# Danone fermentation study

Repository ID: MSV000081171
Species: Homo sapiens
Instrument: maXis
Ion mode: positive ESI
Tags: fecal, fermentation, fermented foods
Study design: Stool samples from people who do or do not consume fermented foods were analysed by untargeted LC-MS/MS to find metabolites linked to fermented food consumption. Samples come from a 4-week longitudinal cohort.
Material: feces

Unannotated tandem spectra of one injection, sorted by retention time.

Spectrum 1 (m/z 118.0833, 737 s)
104.0176 7
118.0863 100

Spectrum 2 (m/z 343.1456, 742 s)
105.0313 28
163.0749 100
164.0845 16
290.8412 5
341.3228 5

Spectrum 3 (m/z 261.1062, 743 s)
98.9181 5
143.0925 10
228.9222 7
254.8976 8
254.9566 5
256.9417 5
261.1095 100

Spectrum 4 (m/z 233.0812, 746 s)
105.0303 7
178.9976 2
193.0837 5
204.9411 3
207.0586 4
215.0246 4
218.0712 14
220.0687 3
233.0776 100

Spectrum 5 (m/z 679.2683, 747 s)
318.2480 7
337.1053 27
337.2889 7
338.1072 8
365.1377 100
366.1353 33
420.4329 5
544.7314 4
548.0282 4
570.6861 12
574.7521 4
621.5190 7
646.1904 5
652.0519 5

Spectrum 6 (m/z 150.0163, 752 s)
77.0216 10
105.0311 100
106.0356 14
122.0178 10
123.9771 10
126.9703 7
132.0032 26
135.1011 43
150.0139 42

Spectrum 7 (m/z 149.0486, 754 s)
77.0395 15
105.0115 12
105.0331 100
106.0443 10
134.0913 8
135.1007 15

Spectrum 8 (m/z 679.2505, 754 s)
306.8730 5
330.3902 5
334.9320 5
337.1076 63
338.1040 22
365.0807 6
365.1360 100
366.1418 32
367.1483 9
449.8821 4
472.4972 4
486.4937 5
587.8820 5
595.1273 5
622.5649 5
663.3518 5

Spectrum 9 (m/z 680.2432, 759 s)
105.0286 5
234.0877 5
249.9974 6
336.9982 5
337.1041 87
338.1081 13
339.1141 5
365.1374 100
366.0728 5
366.1380 27
367.1395 12
368.6596 5
412.0127 4
433.4041 4
444.8307 5
466.7722 4
479.0616 11
484.3183 7
572.1793 6
604.8812 5
607.6216 5

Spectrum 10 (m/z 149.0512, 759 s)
95.0513 8
96.0556 8
98.9952 7
105.0335 100
106.0356 13
120.9714 9
122.0145 9
128.0164 9
130.0072 12
135.1050 22
145.9970 8

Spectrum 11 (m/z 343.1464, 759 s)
105.0335 20
106.0343 4
118.9218 6
163.0759 100
164.0757 15
256.8510 6
263.8840 5
292.9485 4
295.1867 4
300.8737 4
322.9810 5
328.3929 5

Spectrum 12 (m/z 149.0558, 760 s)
84.9592 1
89.0571 1
95.0496 1
105.0333 13
106.0307 2
125.0015 2
125.0463 1
132.0032 2
134.0393 1
146.0441 2
149.0594 100

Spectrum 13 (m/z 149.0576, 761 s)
105.0317 19
119.9459 1
122.0176 3
132.0090 2
135.1022 3
149.0588 100

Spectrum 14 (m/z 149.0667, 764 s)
79.0552 8
105.0325 100
106.0271 9
125.0022 6
130.9589 5
132.0012 11
135.1041 28

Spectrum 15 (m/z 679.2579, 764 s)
163.0746 7
243.0940 4
311.3697 10
337.1049 64
338.1009 13
349.8227 5
359.9819 8
365.1324 100
366.1350 16
370.8684 7
375.8154 4
385.1056 6
437.4778 5
451.0477 7
502.0321 6
553.3679 6
560.5336 4
580.0474 8
592.8345 4
609.0632 4
612.4464 6
658.6606 4

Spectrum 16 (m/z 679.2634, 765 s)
105.0322 6
139.1012 5
233.0915 6
238.9924 5
337.0380 11
337.0650 6
337.1033 30
338.1031 7
365.1347 100
366.1494 20
367.1233 6
392.0906 7
396.2213 5
406.7874 4
417.8885 7
454.7544 6
479.7892 5
504.8283 6
513.2286 6
524.6262 6
567.4203 5
569.5259 6
576.8080 7
589.3957 5
591.4708 6
618.9409 9
619.3400 7
672.5117 5

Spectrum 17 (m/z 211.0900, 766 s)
95.0518 6
99.0735 7
105.0335 23
106.0354 14
110.0591 8
113.9664 6
140.9615 11
149.0349 8
149.0592 100
150.0594 9
161.0145 6
167.9536 8
182.1604 6
186.9625 7
188.9719 13
195.0888 8

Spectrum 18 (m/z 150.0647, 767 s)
101.0236 7
103.9993 7
105.0318 100
106.0344 9
107.0259 8
107.0413 10
108.9573 7
122.0208 9
127.0074 12
131.9738 8
131.9976 9
135.1048 20
138.0382 19
150.0650 70

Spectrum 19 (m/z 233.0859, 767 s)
105.0364 100
138.1001 20
139.0041 23
148.9328 16
154.9402 20
158.9234 15
160.0312 23
170.9200 25
211.0629 29
219.0143 22
228.9715 23

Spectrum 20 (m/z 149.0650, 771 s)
95.0504 7
105.0340 100
124.9922 7
132.0019 11
133.1078 9
135.0991 7
140.9496 11

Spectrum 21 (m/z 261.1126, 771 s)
93.0706 4
96.0777 4
105.0328 9
124.9864 3
183.1334 4
189.0746 5
196.9288 5
208.1376 4
214.9267 4
220.9495 5
238.9304 4
261.1095 100

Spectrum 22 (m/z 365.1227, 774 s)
179.8742 26
181.1059 38
204.9366 33
215.0150 28
228.8926 41
232.8467 51
235.0327 100
250.9424 49
275.1548 26
283.0330 44
302.9296 46
308.0479 34
308.8157 31
312.9395 46
316.9827 38
339.2122 26
343.8543 39
363.1662 29
363.2968 39

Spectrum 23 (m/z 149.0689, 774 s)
105.0328 100
135.1109 7

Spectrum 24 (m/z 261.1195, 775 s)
129.0148 93
143.1055 55
158.9835 72
178.9984 93
181.9916 72
213.0318 76
222.8727 100
234.0582 90
241.8985 93

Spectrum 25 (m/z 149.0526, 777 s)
77.0415 15
81.0342 14
105.0335 100
134.0953 6
135.1054 13
137.0082 7

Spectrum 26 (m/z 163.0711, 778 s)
95.0486 32
105.0352 100
116.9728 32
117.9823 65
119.0678 21
139.9795 22

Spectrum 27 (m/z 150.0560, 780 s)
84.9612 17
90.9444 12
95.0523 13
99.0014 8
105.0327 100
106.0373 13
107.0411 8
108.9862 8
118.0663 11
130.9905 12
135.1015 24
137.9885 13
146.0170 14
